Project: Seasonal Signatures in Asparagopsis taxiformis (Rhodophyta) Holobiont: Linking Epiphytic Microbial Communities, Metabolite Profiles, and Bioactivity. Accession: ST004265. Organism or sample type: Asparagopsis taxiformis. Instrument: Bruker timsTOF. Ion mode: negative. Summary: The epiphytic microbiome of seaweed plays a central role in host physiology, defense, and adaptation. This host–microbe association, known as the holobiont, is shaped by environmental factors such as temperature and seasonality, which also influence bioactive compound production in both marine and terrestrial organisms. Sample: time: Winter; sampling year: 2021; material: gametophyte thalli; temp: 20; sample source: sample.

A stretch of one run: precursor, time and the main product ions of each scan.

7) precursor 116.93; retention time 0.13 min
100.92:480 116.93:999

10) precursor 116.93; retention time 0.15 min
116.93:999

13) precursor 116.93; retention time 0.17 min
100.93:342 116.93:999

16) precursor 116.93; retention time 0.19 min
100.92:999 100.93:293 116.93:759

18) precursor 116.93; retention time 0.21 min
100.93:475 116.93:999

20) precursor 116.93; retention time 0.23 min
100.92:537 116.93:999

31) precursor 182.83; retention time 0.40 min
181.84:338 182.83:999 182.84:300

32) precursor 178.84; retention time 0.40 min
178.84:999

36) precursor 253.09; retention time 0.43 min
119.04:999

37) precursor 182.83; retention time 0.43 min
100.93:150 182.81:127 182.83:999

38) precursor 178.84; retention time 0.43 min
100.93:97 178.84:999

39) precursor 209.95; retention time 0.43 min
126.90:999 127.00:435 209.95:514

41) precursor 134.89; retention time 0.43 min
134.89:999

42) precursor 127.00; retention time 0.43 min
126.91:999

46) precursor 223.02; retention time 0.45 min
119.95:44 126.90:74 136.88:53 138.88:112 140.87:105 141.02:999 142.02:130 165.90:81

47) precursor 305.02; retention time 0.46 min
126.91:153 136.88:44 140.87:83 141.02:999 142.02:68 163.89:48 165.90:45 182.83:58 184.82:70

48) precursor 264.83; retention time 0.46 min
126.91:953 163.90:243 180.83:671 182.83:999 184.82:117 220.83:637

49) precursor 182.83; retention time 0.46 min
182.83:999

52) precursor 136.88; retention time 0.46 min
136.88:999

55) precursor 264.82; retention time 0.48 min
126.90:999 163.90:35 182.83:283 220.83:545

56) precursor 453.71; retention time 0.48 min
116.97:888 118.97:295 126.90:735 138.88:383 140.87:142 141.01:241 146.97:165 162.92:207 163.90:582 165.90:999 180.83:234 182.82:302 184.82:475 184.86:295 186.86:172 208.91:222 230.81:268 246.89:145

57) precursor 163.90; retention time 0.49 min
136.04:637 163.90:999

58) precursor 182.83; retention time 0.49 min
149.99:60 182.83:999

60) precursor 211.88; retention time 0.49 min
126.91:999 211.88:36

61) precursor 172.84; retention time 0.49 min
128.89:999 172.84:560

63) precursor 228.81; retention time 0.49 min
126.91:999 228.81:288

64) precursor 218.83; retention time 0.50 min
126.90:219 172.84:999 174.84:633 192.99:40

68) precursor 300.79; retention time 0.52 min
126.90:999 136.88:382 138.88:112 162.92:87 163.90:159 170.84:64 171.08:67 172.84:177 174.84:168 180.83:144 182.82:164 184.82:84

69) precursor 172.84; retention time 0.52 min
128.89:999 172.84:839

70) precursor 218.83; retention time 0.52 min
126.91:393 174.84:999

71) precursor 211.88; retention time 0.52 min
126.90:999 129.98:34 211.89:32

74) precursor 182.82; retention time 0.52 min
182.83:999

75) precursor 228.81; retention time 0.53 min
126.90:999 228.81:116

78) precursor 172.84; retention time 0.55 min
128.89:999 172.84:384

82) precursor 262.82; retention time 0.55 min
126.90:999 180.83:41 218.83:433 220.83:117

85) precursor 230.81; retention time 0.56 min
126.91:999 230.81:838

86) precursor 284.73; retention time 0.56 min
121.03:356 136.88:440 141.02:313 180.83:914 182.83:999 184.82:356

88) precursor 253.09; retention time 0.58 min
126.91:999

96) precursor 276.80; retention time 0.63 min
126.91:999 276.80:485

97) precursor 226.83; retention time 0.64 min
100.92:279 126.90:363 226.83:999

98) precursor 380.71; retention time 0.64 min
126.90:999 380.71:99

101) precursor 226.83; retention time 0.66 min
101.93:240 226.83:999

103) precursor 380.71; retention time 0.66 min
126.91:999 380.72:172

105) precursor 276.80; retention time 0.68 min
126.90:999 276.80:518

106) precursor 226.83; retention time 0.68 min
100.93:230 126.91:133 226.83:999

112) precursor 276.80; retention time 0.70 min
126.90:999 276.80:464

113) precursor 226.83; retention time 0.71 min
100.93:187 226.83:999

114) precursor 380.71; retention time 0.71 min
126.90:999 380.71:81

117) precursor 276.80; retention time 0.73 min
126.91:999 276.80:643

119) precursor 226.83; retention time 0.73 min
100.93:441 226.83:999

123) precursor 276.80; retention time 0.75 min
126.91:999 276.80:391
